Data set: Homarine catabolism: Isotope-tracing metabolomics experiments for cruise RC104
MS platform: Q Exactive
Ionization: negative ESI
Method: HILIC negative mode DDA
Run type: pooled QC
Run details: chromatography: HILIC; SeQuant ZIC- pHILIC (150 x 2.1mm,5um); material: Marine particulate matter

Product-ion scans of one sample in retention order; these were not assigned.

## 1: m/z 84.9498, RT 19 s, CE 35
68.9550	5
84.9499	100

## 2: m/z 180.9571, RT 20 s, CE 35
61.9871	2
62.0236	2
69.0769	2
74.9925	100
78.9578	3
80.9154	3
82.9527	2
95.9749	4
127.1184	2
140.9645	44
158.9753	16
180.9571	4

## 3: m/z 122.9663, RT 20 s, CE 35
56.9945	33
58.0286	14
59.9841	12
60.9919	8
64.0180	17
65.0133	7
69.0835	6
81.0445	100
82.0285	32
82.9528	10
95.0604	7
96.0442	10
122.9661	7

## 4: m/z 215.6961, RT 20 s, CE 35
50.0564	9
65.9569	17
66.9648	29
67.9564	8
67.9614	10
68.9641	12
68.9690	15
92.0494	14
110.0357	9
144.0081	100
146.0967	22
148.1124	13
150.1192	19
200.0575	8

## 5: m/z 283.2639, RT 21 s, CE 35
218.2528	1
283.2640	100

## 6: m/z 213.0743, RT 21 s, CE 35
63.9612	9
64.9690	19
65.9684	1
66.9648	1
92.0493	3
93.0527	4
94.0367	1
136.0427	2
137.0462	2
141.0005	3
142.0040	5
146.0967	1
147.0998	7
148.1121	1
149.1154	12
156.0115	2
157.0151	2
213.0779	100

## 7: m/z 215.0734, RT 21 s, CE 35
64.9690	1
65.9570	11
66.9648	23
92.0492	2
93.0526	4
94.0366	1
114.9350	1
138.0385	3
139.0418	2
142.9963	4
143.9998	5
144.0080	5
147.0998	8
148.1124	1
149.1154	14
158.0072	1
159.0108	3
171.0191	1
172.0039	1
215.0735	100

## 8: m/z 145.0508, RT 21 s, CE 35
65.0133	7
69.0968	8
77.0133	10
82.0428	7
93.9898	6
99.0803	8
100.9247	12
101.0594	7
118.0398	100
145.0507	37

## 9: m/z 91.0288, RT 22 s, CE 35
50.0024	24
59.0126	1
59.9660	2
64.0055	1
64.0180	6
65.0132	2
74.9895	17
75.9609	2
91.0289	100

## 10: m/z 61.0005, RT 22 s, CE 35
60.9918	100

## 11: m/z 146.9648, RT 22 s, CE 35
61.9871	100
62.8909	1
87.0845	2
91.0629	2
105.0447	4
106.0399	3
119.0239	5
125.9143	2
126.9563	2

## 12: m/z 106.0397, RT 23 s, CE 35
64.0180	11
65.0133	14
75.0064	1
106.0398	100

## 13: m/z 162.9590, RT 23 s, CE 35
56.9945	100
61.9226	1
61.9871	4
65.0132	3
66.0085	3
80.0107	2
81.0447	1
82.0398	10
87.9344	1
95.0602	2
109.0395	2
120.0436	3
120.0554	3
121.0508	31
122.9664	40
135.0439	3
136.0504	8
140.9771	31
162.9593	9

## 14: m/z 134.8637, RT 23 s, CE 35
65.0133	3
69.0206	2
94.9966	2
116.0439	3
123.9613	2
134.8642	100

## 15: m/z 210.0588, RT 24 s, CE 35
63.9612	13
64.9690	14
79.0023	1
92.0493	11
93.0330	1
118.0330	1
141.0005	70
146.0961	2
156.0115	55
156.0551	1
166.9189	1
183.0668	4
210.0588	100

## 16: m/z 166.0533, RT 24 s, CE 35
79.9561	45
80.9639	3
166.0534	100

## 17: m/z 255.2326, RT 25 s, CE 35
255.2328	100

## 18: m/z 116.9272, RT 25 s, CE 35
73.0283	1
90.0085	1
99.9246	19
116.9274	100

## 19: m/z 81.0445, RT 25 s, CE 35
64.0180	5
65.0132	19
81.0445	100

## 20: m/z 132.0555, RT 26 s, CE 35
53.9715	3
64.0180	9
65.0133	15
67.0289	64
69.0594	3
77.0133	12
81.0446	19
91.0289	100
93.0002	5
102.9979	4
105.0446	36
132.0555	94

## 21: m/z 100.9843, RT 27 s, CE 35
56.9946	100
58.0286	41
60.0464	21
60.9918	73
74.9925	52
75.9419	22
75.9669	20
76.0352	25
84.9499	21
90.9846	18

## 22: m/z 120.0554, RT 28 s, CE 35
60.9539	1
61.9871	3
65.0133	3
66.0583	1
66.0892	1
79.0288	5
92.9418	1
93.0081	2
96.0306	1
120.0555	100

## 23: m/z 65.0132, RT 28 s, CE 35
64.0054	3
64.9690	1
65.0133	100

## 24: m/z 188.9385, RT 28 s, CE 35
53.9839	1
56.9945	94
58.9367	1
59.9840	16
65.0133	2
69.1022	1
82.0399	2
82.9528	10
100.9660	1
106.0398	3
114.9640	2
147.0666	3
162.9591	4
188.9386	100

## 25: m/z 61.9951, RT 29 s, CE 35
60.9919	1
61.9871	100
61.9952	43

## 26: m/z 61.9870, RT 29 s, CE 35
60.9919	1
61.9871	100
61.9952	41

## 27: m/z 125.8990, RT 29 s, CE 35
73.0886	2
79.0008	2
90.9349	2
103.9560	2
125.8986	100

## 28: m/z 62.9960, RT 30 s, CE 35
62.9961	100

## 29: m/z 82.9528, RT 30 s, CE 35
66.9580	5
82.9529	100

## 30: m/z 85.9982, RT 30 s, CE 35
53.0405	2
69.0609	3
71.9863	3
85.9984	100

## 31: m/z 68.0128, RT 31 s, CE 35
50.0024	42
52.4923	1
52.6033	1
58.5920	1
59.5931	1
59.9329	1
62.3367	1
62.6058	1
65.9973	3
68.0129	100

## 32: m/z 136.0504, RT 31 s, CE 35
50.9618	24
65.0131	27
67.0289	25
98.1147	26
98.9722	24
108.0092	27
109.0391	25
118.0398	60
136.0504	100

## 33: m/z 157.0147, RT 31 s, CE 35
61.9693	1
65.0133	10
66.0086	1
74.9926	9
78.9720	4
79.9563	1
79.9799	4
80.9792	1
89.0132	5
90.9701	32
91.0287	3
92.0493	15
92.1151	1
93.0526	58
93.9590	1
113.0596	2
113.0960	2
114.0627	1
115.0289	8
116.0241	2
116.9272	1
130.0399	32
131.0352	1
134.9718	2
135.9674	1
157.0151	100

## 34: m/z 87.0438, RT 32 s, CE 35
69.0440	4
72.0564	4
87.0439	100

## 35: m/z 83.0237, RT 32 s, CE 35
66.9580	29
83.0238	100

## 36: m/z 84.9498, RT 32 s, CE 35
68.9550	5
84.9499	100

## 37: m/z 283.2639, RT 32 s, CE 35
218.2541	1
283.2640	100

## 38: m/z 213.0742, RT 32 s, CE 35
63.9612	10
64.9690	20
65.9684	2
66.9649	1
92.0493	3
93.0527	4
136.0426	3
137.0461	2
141.0005	4
142.0042	4
146.0968	1
147.0998	7
148.1123	1
149.1154	12
156.0114	2
157.0152	2
213.0779	100

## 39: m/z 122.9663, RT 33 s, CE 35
56.9945	43
58.0286	17
59.9841	7
65.0133	12
79.0290	8
81.0445	100
82.0286	26
82.9528	15
96.0443	10
110.9523	7

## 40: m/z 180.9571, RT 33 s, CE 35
61.9871	2
74.9607	3
74.9925	100
75.9933	2
78.9578	2
80.9156	3
95.9748	3
116.0108	2
140.9645	42
158.9751	16
165.9991	2
180.9573	6
